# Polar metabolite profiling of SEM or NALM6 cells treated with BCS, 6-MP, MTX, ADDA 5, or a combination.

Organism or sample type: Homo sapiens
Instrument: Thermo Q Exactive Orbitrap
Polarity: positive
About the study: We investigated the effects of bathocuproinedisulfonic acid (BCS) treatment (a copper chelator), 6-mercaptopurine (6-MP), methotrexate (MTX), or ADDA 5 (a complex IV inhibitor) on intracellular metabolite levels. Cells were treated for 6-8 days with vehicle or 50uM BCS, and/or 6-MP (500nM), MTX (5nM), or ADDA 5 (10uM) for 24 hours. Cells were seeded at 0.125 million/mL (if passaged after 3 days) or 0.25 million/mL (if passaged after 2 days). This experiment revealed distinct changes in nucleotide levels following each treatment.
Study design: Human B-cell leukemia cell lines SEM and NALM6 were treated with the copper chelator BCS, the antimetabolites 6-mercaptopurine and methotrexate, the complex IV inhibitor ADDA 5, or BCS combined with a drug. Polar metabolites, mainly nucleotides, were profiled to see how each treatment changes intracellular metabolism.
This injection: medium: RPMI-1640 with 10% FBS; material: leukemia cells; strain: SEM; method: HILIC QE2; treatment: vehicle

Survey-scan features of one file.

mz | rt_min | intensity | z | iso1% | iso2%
270.146 | 1.27 | 1.3e5 | - | - | -
286.141 | 1.27 | 1.3e5 | - | - | -
99.079 | 1.30 | 1.6e6 | - | - | -
124.051 | 1.30 | 9.4e5 | - | - | -
124.082 | 1.32 | 1.4e6 | - | - | -
107.060 | 1.32 | 1.3e6 | - | - | -
98.047 | 1.32 | 1.1e6 | - | - | -
99.068 | 1.32 | 6.2e5 | - | - | -
84.044 | 1.35 | 3.2e5 | - | - | -
197.123 | 1.35 | 1.6e5 | - | - | -
108.068 | 1.42 | 2.2e5 | - | - | -
107.060 | 1.45 | 1.7e6 | - | - | -
119.081 | 1.45 | 1.6e6 | - | - | -
99.079 | 1.45 | 1.5e6 | - | - | -
86.079 | 1.45 | 1.5e6 | - | - | -
115.050 | 1.45 | 1.4e6 | - | - | -
87.055 | 1.45 | 1.4e6 | - | - | -
136.087 | 1.45 | 1.3e6 | - | - | -
115.087 | 1.45 | 1.1e6 | - | - | -
100.087 | 1.45 | 1.1e6 | - | - | -
158.092 | 1.45 | 7.9e5 | - | - | -
99.092 | 1.45 | 7.9e5 | - | - | -
99.068 | 1.45 | 5.4e5 | - | - | -
75.055 | 1.45 | 5.2e5 | - | - | -
210.135 | 1.45 | 3.5e5 | - | - | -
90.055 | 1.45 | 3.5e5 | - | - | -
143.101 | 1.45 | 2.9e5 | - | - | -
80.049 | 1.45 | 2.4e5 | - | - | -
249.145 | 1.45 | 2.3e5 | - | - | -
176.106 | 1.45 | 2.2e5 | - | - | -
247.130 | 1.45 | 2.2e5 | - | - | -
261.145 | 1.45 | 1.7e5 | - | - | -
147.079 | 1.45 | 1.4e5 | - | - | -
151.087 | 1.48 | 1.2e5 | - | - | -
128.953 | 1.53 | 2.6e5 | - | - | -
191.164 | 1.55 | 1.8e5 | - | - | -
154.134 | 1.58 | 1.6e5 | - | - | -
107.060 | 1.60 | 1.4e6 | - | - | -
72.068 | 1.60 | 6.7e5 | - | - | -
126.093 | 1.60 | 4.3e5 | - | - | -
98.074 | 1.60 | 3.8e5 | - | - | -
98.068 | 1.60 | 3.7e5 | - | - | -
126.087 | 1.60 | 2.2e5 | - | - | -
124.102 | 1.60 | 2.1e5 | - | - | -
377.166 | 1.60 | 1.7e5 | - | - | -
193.159 | 1.60 | 1.2e5 | - | - | -
105.045 | 1.63 | 3.0e5 | - | - | -
461.358 | 1.63 | 2.5e5 | - | - | -
182.190 | 1.63 | 1.5e5 | - | - | -
95.024 | 1.63 | 1.5e5 | - | - | -
154.990 | 1.65 | 2.0e5 | - | - | -
226.130 | 1.65 | 1.6e5 | - | - | -
197.140 | 1.65 | 1.3e5 | - | - | -
212.114 | 1.65 | 1.3e5 | - | - | -
241.119 | 1.65 | 1.2e5 | - | - | -
96.068 | 1.68 | 5.2e5 | - | - | -
98.075 | 1.68 | 3.5e5 | - | - | -
100.059 | 1.68 | 1.5e5 | - | - | -
224.150 | 1.68 | 1.4e5 | - | - | -
124.022 | 1.68 | 1.3e5 | - | - | -
251.161 | 1.68 | 1.3e5 | - | - | -
101.066 | 1.68 | 1.3e5 | - | - | -
113.071 | 1.70 | 1.7e6 | - | - | -
115.050 | 1.70 | 1.6e6 | - | - | -
627.533 | 1.70 | 1.6e6 | 1 | 41 | -
99.079 | 1.70 | 1.4e6 | - | - | -
82.053 | 1.70 | 1.2e6 | - | - | -
178.123 | 1.70 | 1.0e6 | - | - | -
100.087 | 1.70 | 1.0e6 | - | - | -
838.556 | 1.70 | 9.9e5 | 1 | 47 | -
115.087 | 1.70 | 9.8e5 | - | - | -
812.542 | 1.70 | 9.4e5 | 1 | 31 | -
887.562 | 1.70 | 8.5e5 | 1 | 57 | -
836.542 | 1.70 | 7.3e5 | 1 | 51 | -
158.092 | 1.70 | 6.7e5 | - | - | -
840.572 | 1.70 | 6.3e5 | 1 | 69 | -
97.063 | 1.70 | 6.2e5 | - | - | -
577.518 | 1.70 | 6.0e5 | - | - | -
663.453 | 1.70 | 5.9e5 | - | - | -
99.068 | 1.70 | 5.6e5 | - | - | -
788.543 | 1.70 | 5.6e5 | - | - | -
902.574 | 1.70 | 5.3e5 | - | - | -
762.527 | 1.70 | 4.8e5 | - | - | -
814.557 | 1.70 | 4.5e5 | - | - | -
460.203 | 1.70 | 4.2e5 | - | - | -
84.044 | 1.70 | 4.1e5 | - | - | -
605.550 | 1.70 | 3.9e5 | - | - | -
116.082 | 1.70 | 3.8e5 | - | - | -
168.096 | 1.70 | 3.6e5 | - | - | -
285.094 | 1.70 | 3.2e5 | - | - | -
909.543 | 1.70 | 2.9e5 | - | - | -
625.517 | 1.70 | 2.9e5 | - | - | -
885.546 | 1.70 | 1.8e5 | - | - | -
312.114 | 1.70 | 1.7e5 | - | - | -
681.481 | 1.70 | 1.4e5 | - | - | -
270.146 | 1.70 | 1.2e5 | - | - | -
124.072 | 1.73 | 2.2e5 | - | - | -
124.097 | 1.73 | 2.0e5 | - | - | -
676.300 | 1.80 | 2.1e5 | - | - | -
192.124 | 1.83 | 1.4e6 | - | - | -
